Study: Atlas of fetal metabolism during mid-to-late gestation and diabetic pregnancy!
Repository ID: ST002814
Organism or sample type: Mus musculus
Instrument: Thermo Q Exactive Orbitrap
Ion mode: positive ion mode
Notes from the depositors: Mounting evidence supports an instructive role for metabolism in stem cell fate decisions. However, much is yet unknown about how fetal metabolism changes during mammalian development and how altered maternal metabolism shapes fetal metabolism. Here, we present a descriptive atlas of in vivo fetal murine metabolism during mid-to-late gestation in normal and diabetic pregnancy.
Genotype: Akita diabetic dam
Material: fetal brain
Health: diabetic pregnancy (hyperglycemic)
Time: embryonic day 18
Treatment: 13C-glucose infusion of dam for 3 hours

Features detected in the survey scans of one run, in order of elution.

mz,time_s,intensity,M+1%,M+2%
198.0869,274,7.0e4,-,-
204.0827,274,6.6e4,-,-
205.1204,274,6.3e4,-,-
420.1785,274,5.4e4,-,-
244.0889,274,5.1e4,-,-
184.0574,274,3.0e4,-,-
175.9984,274,2.8e4,-,-
162.0215,274,2.5e4,-,-
285.1105,274,2.5e4,-,-
618.3902,274,1.9e4,-,-
427.1805,274,1.8e4,-,-
330.1550,274,1.3e4,-,-
132.0812,278,2.0e5,-,-
85.0281,278,8.5e4,-,-
165.0859,278,7.7e4,-,-
300.1201,278,7.3e4,-,-
102.0665,278,6.7e4,-,-
514.3110,278,6.2e4,-,-
145.0491,278,6.0e4,-,-
257.0527,278,4.8e4,-,-
122.0691,278,4.6e4,-,-
377.1171,278,4.6e4,-,-
416.2591,278,4.4e4,-,-
86.1061,278,3.1e4,-,-
342.3104,278,3.0e4,-,-
416.2045,278,2.8e4,-,-
223.1103,278,2.5e4,-,-
228.0839,278,2.4e4,-,-
83.0608,278,2.2e4,-,-
253.1286,278,2.0e4,-,-
209.1258,278,1.7e4,-,-
204.1995,281,2.0e5,12,16
132.1215,281,1.8e5,-,-
132.1145,281,7.9e4,-,-
204.1599,281,5.9e4,-,-
190.0819,281,5.6e4,-,-
353.2008,281,4.7e4,-,-
324.1280,281,4.5e4,-,-
176.0654,281,4.5e4,-,-
204.1055,281,4.1e4,-,-
161.0918,281,3.5e4,-,-
201.1957,281,3.4e4,-,-
322.1596,281,3.1e4,-,-
121.0568,281,2.9e4,-,-
444.2688,281,2.8e4,-,-
201.1595,281,2.8e4,-,-
307.0928,281,2.8e4,-,-
346.1099,281,2.7e4,-,-
154.0834,281,2.7e4,-,-
225.1453,281,2.2e4,-,-
373.1628,281,2.1e4,-,-
354.2841,281,2.1e4,-,-
152.0703,281,2.1e4,-,-
115.1231,281,1.9e4,-,-
197.9805,281,1.6e4,-,-
118.0810,284,2.0e5,-,-
204.0878,284,1.8e5,-,-
263.1959,284,9.0e4,-,-
192.1591,284,7.5e4,-,-
186.1122,284,5.8e4,-,-
455.2220,284,4.8e4,-,-
184.0604,284,3.4e4,-,-
416.0266,284,2.8e4,-,-
121.1073,284,2.7e4,-,-
206.0664,284,2.7e4,-,-
292.1014,284,2.1e4,-,-
325.1783,284,1.9e4,-,-
124.0969,284,1.8e4,-,-
351.2117,284,1.7e4,-,-
171.0878,284,1.5e4,-,-
130.0498,287,2.0e5,12,22
222.1071,287,1.9e5,-,-
204.0470,287,1.7e5,-,-
204.1521,287,1.5e5,-,-
132.1118,287,1.2e5,-,-
312.1103,287,1.0e5,24,-
164.0915,287,6.7e4,-,-
413.1401,287,6.2e4,-,-
193.1544,287,6.0e4,-,-
427.1074,287,4.5e4,-,-
318.1304,287,3.9e4,-,-
302.2067,287,3.8e4,-,-
208.1334,287,3.6e4,-,-
86.0882,287,3.1e4,-,-
184.0637,287,2.9e4,-,-
86.1180,287,2.9e4,-,-
515.3142,287,2.1e4,-,-
413.1938,287,1.7e4,-,-
471.2050,287,1.6e4,-,-
132.1229,290,1.6e5,-,-
150.0508,290,1.5e5,-,-
118.1036,290,1.4e5,16,-
118.0949,290,7.5e4,-,-
86.0755,290,2.7e4,-,-
400.1818,293,1.8e5,22,-
150.0396,293,1.7e5,-,-
132.0636,293,1.6e5,-,-
320.1806,293,1.5e5,21,-
211.0684,293,1.0e5,-,-
150.0826,293,8.9e4,-,-
172.0399,293,7.1e4,-,-
368.1475,293,6.8e4,-,-
102.0552,293,6.6e4,-,-
423.1825,293,5.8e4,-,-
194.0220,293,5.0e4,-,-
392.1473,293,4.9e4,-,-
334.0921,293,2.9e4,-,-
320.1629,293,2.9e4,-,-
217.0636,293,2.6e4,-,-
171.0762,293,2.4e4,-,-
89.1077,293,2.0e4,-,-
418.1380,297,2.0e5,22,-
307.0431,297,1.8e5,16,-
119.0834,297,1.6e5,-,-
338.1370,297,1.1e5,-,-
187.1074,297,1.1e5,-,-
388.1889,297,7.5e4,-,-
235.1647,297,3.7e4,-,-
176.1391,297,3.4e4,-,-
405.1579,297,3.0e4,-,-
332.0960,297,2.7e4,-,-
236.1123,297,2.7e4,-,-
502.1563,297,2.6e4,-,-
169.1332,297,2.3e4,-,-
151.0577,300,2.4e5,-,-
341.1347,300,1.8e5,20,-
118.0898,300,1.7e5,-,-
150.0631,300,1.4e5,-,-
280.1383,300,1.2e5,23,-
150.0333,300,1.2e5,-,-
79.0217,300,1.1e5,-,-
151.0550,300,1.0e5,-,-
150.0662,300,1.0e5,-,-
118.0921,300,1.0e5,-,-
150.0496,300,7.7e4,-,-
205.1055,300,7.0e4,-,-
205.0165,300,6.9e4,-,-
172.0600,300,6.3e4,-,-
150.0844,300,5.7e4,-,-
286.1584,300,3.8e4,-,-
188.0417,300,3.3e4,-,-
133.0150,300,3.1e4,-,-
133.0723,300,2.9e4,-,-
214.1260,300,2.0e4,-,-
74.0970,300,1.7e4,-,-
354.1473,303,1.1e5,-,-
431.1678,303,9.2e4,-,-
150.0751,303,5.8e4,-,-
393.1761,303,4.8e4,-,-
118.0967,303,4.1e4,-,-
336.1911,303,3.6e4,-,-
191.1023,303,3.4e4,-,-
74.0237,303,2.7e4,-,-
119.0162,306,1.0e5,-,-
170.0597,306,1.0e5,-,-
152.0471,306,1.0e5,-,-
205.0867,306,9.4e4,-,-
118.0657,306,8.5e4,-,-
375.2018,306,8.4e4,-,-
206.0943,306,8.4e4,-,-
205.0888,306,6.2e4,-,-
249.0603,306,5.4e4,-,-
227.0633,306,4.4e4,-,-
212.0793,306,4.1e4,-,-
188.1380,306,4.0e4,-,-
336.1758,306,3.5e4,-,-
143.0725,306,3.2e4,-,-
205.0574,306,3.0e4,-,-
495.1585,306,2.9e4,-,-
227.1135,306,2.4e4,-,-
175.1075,306,2.0e4,-,-
134.0765,306,1.8e4,-,-
189.0677,306,1.6e4,-,-
138.0329,306,1.6e4,-,-
144.0806,309,1.9e5,10,-
159.0914,309,1.5e5,-,-
136.0425,309,9.0e4,-,-
217.1179,309,5.5e4,-,-
138.0718,309,4.1e4,-,-
310.1752,309,2.8e4,-,-
244.1173,309,2.5e4,-,-
160.0755,309,2.4e4,-,-
174.1122,309,2.1e4,-,-
420.1960,309,2.0e4,-,-
192.1673,309,1.2e4,-,-
245.1602,312,1.3e5,-,-
205.1750,312,1.0e5,-,-
308.1596,312,8.7e4,-,-
205.0645,312,8.1e4,-,-
218.1131,312,7.0e4,-,-
372.1502,312,6.9e4,-,-
443.2276,312,5.4e4,-,-
354.1320,312,2.9e4,-,-
129.0659,312,2.8e4,-,-
246.1331,312,2.8e4,-,-
401.2464,312,2.0e4,-,-
205.0820,315,2.1e5,10,-
191.0547,315,8.4e4,-,-
114.0551,315,8.1e4,-,-
199.0632,315,8.0e4,-,-
132.0655,315,8.0e4,-,-
147.0762,315,7.5e4,-,-
327.0071,315,6.8e4,-,-
448.1814,315,6.7e4,-,-
212.0810,315,6.1e4,-,-
509.1146,315,4.9e4,-,-
138.0370,315,4.8e4,-,-
212.1384,315,4.8e4,-,-
116.1072,315,4.7e4,-,-
195.0876,315,4.2e4,-,-
138.0603,315,4.1e4,-,-
106.0501,315,4.0e4,-,-
426.1856,315,3.4e4,-,-
261.1803,315,2.9e4,-,-
205.1380,315,2.9e4,-,-
308.1442,315,2.7e4,-,-
367.1493,315,2.6e4,-,-
208.0918,315,2.6e4,-,-
406.1808,315,2.4e4,-,-
252.1435,315,2.1e4,-,-
427.1231,315,2.1e4,-,-
221.1126,315,1.9e4,-,-
215.1023,315,1.7e4,-,-
213.1229,318,1.3e5,-,-
192.0499,318,1.1e5,-,-
205.0202,318,9.4e4,-,-
146.0810,318,8.9e4,-,-
483.1182,318,6.6e4,-,-
261.1437,318,6.6e4,-,-
138.0122,318,5.4e4,-,-
184.0715,318,4.5e4,-,-
232.1174,318,4.2e4,-,-
512.1723,318,4.1e4,-,-
201.0865,318,4.1e4,-,-
342.2013,318,3.7e4,-,-
208.0813,318,3.1e4,-,-
177.0753,318,3.1e4,-,-
176.0374,318,1.9e4,-,-
169.1221,318,1.8e4,-,-
159.0762,318,1.7e4,-,-
192.0863,318,1.5e4,-,-
212.0133,321,1.8e5,-,-
212.0597,321,1.2e5,-,-
445.0601,321,7.4e4,-,-
301.0106,321,5.4e4,-,-
322.0517,321,4.3e4,-,-
232.0939,321,4.2e4,-,-
188.1278,321,3.5e4,-,-
412.1388,321,3.4e4,-,-
527.0513,321,3.0e4,-,-
509.0412,321,2.8e4,-,-
261.0838,321,2.7e4,-,-
538.0939,321,2.4e4,-,-
165.0309,321,2.4e4,-,-
141.1130,321,2.3e4,-,-
182.0480,321,2.3e4,-,-
260.0693,321,2.3e4,-,-
101.0600,321,2.2e4,-,-
287.0146,321,2.1e4,-,-
257.1237,321,2.0e4,-,-
148.0490,321,2.0e4,-,-
429.2443,321,1.9e4,-,-
456.1024,321,1.4e4,-,-
224.1124,324,2.1e5,-,-
455.1794,324,2.0e5,19,-
348.1408,324,1.8e5,-,-
214.0984,324,1.6e5,-,-
212.0840,324,1.6e5,-,-
212.1116,324,1.4e5,-,-
212.0862,324,1.4e5,-,-
217.1542,324,1.1e5,-,-
239.0076,324,1.0e5,-,-
279.0288,324,1.0e5,-,-
371.1569,324,9.5e4,-,-
217.0677,324,7.0e4,-,-
245.0156,324,5.9e4,-,-
645.1058,324,5.8e4,-,-
201.1286,324,5.0e4,-,-
119.0703,324,4.9e4,-,-
359.1837,324,4.8e4,-,-
197.0581,324,4.6e4,-,-
212.1356,324,4.1e4,-,-
501.0554,324,4.0e4,-,-
409.0821,324,3.4e4,-,-
245.0893,324,3.2e4,-,-
466.1189,324,3.0e4,-,-
656.1467,324,2.9e4,-,-
404.9840,324,2.6e4,-,-
159.0649,324,2.5e4,-,-
450.0944,324,2.1e4,-,-
512.0982,324,2.1e4,-,-
169.1333,324,1.8e4,-,-
278.1341,324,1.6e4,-,-
151.0962,324,1.4e4,-,-
222.0967,327,2.2e5,9,-
204.0863,327,1.4e5,-,-
396.1076,327,8.7e4,-,-
312.1645,327,7.6e4,-,-
266.0741,327,6.2e4,-,-
158.0445,327,5.7e4,-,-
212.0536,327,5.4e4,-,-
192.1592,327,5.3e4,-,-
212.1173,327,5.0e4,-,-
212.0740,327,4.7e4,-,-
431.0637,327,4.3e4,-,-
212.1082,327,4.2e4,-,-
529.2181,327,3.7e4,-,-
201.0816,327,3.3e4,-,-
274.1390,327,3.0e4,-,-
182.1021,327,3.0e4,-,-
186.0758,327,2.6e4,-,-
667.0855,327,2.5e4,-,-
166.1071,327,2.4e4,-,-
295.1282,327,2.3e4,-,-
238.1278,327,2.2e4,-,-
244.1901,327,1.9e4,-,-
306.1652,327,1.8e4,-,-
421.1075,327,1.8e4,-,-
212.1269,330,1.7e5,-,-
356.2169,330,1.5e5,17,-
118.0685,330,1.0e5,-,-
215.0938,330,7.9e4,-,-
422.1035,330,5.7e4,-,-
398.1657,330,5.1e4,-,-
408.1075,330,4.7e4,-,-
552.1571,330,4.3e4,-,-
203.1022,330,2.6e4,-,-
196.0965,330,2.3e4,-,-
334.1600,330,2.1e4,-,-
244.1326,330,2.0e4,-,-
500.0806,330,1.9e4,-,-
118.1213,333,2.1e5,13,-
238.0738,333,1.8e5,14,-
304.1494,333,1.3e5,19,-
131.0832,333,1.3e5,15,-
292.1495,333,8.0e4,-,-
334.1752,333,8.0e4,-,-
339.1753,333,6.2e4,-,-
130.0767,333,6.0e4,-,-
245.0762,333,4.5e4,-,-
353.1909,333,3.7e4,-,-
500.2949,333,2.8e4,-,-
216.1227,333,2.4e4,-,-
197.0529,333,2.3e4,-,-
357.2008,333,2.0e4,-,-
574.1381,333,1.9e4,-,-
278.1227,333,1.8e4,-,-
122.0601,333,1.4e4,-,-
373.1707,337,2.4e5,17,-
351.1751,337,1.2e5,-,-
130.0780,337,6.6e4,-,-
266.1235,337,5.9e4,-,-
244.1103,337,4.7e4,-,-
254.1239,337,4.0e4,-,-
434.1043,337,3.3e4,-,-
284.0885,337,3.2e4,-,-
74.0970,337,1.9e4,-,-
281.1349,339,1.5e5,-,-
212.1743,339,1.5e5,-,-
368.2169,339,1.2e5,16,-
300.1908,339,1.2e5,16,-
364.1702,339,1.2e5,-,-
259.1645,339,1.1e5,-,-
118.1042,339,1.0e5,-,-
352.1697,339,7.1e4,-,-
118.0955,339,6.6e4,-,-
319.1129,339,5.8e4,-,-
378.1319,339,5.2e4,-,-
448.1914,339,4.3e4,-,-
235.0920,339,4.1e4,-,-
269.1349,339,3.6e4,-,-
155.0101,339,3.4e4,-,-
112.0758,339,3.1e4,-,-
177.0864,339,2.6e4,-,-
288.2021,339,2.4e4,-,-
145.0968,339,2.4e4,-,-
233.1491,339,2.3e4,-,-
247.1283,339,2.3e4,-,-
102.0916,339,2.2e4,-,-
72.0881,339,2.0e4,-,-
196.0632,339,1.9e4,-,-
130.1241,343,2.0e5,-,-
267.0580,343,1.8e5,12,-
212.1290,343,1.4e5,-,-
194.1019,343,1.2e5,-,-
119.0832,343,1.1e5,-,-
152.0678,343,1.0e5,-,-
130.1590,343,3.8e4,-,-
176.1278,343,3.5e4,-,-
457.1888,343,2.7e4,-,-
180.0863,343,1.9e4,-,-
316.1147,346,1.7e5,16,-
359.1552,346,7.7e4,-,-
244.0789,346,4.0e4,-,-
103.0505,346,1.8e4,-,-
225.1157,346,1.7e4,-,-
160.0965,349,1.4e5,-,-
267.1192,349,1.0e5,-,-
257.0736,349,7.2e4,-,-
192.1591,349,5.3e4,-,-
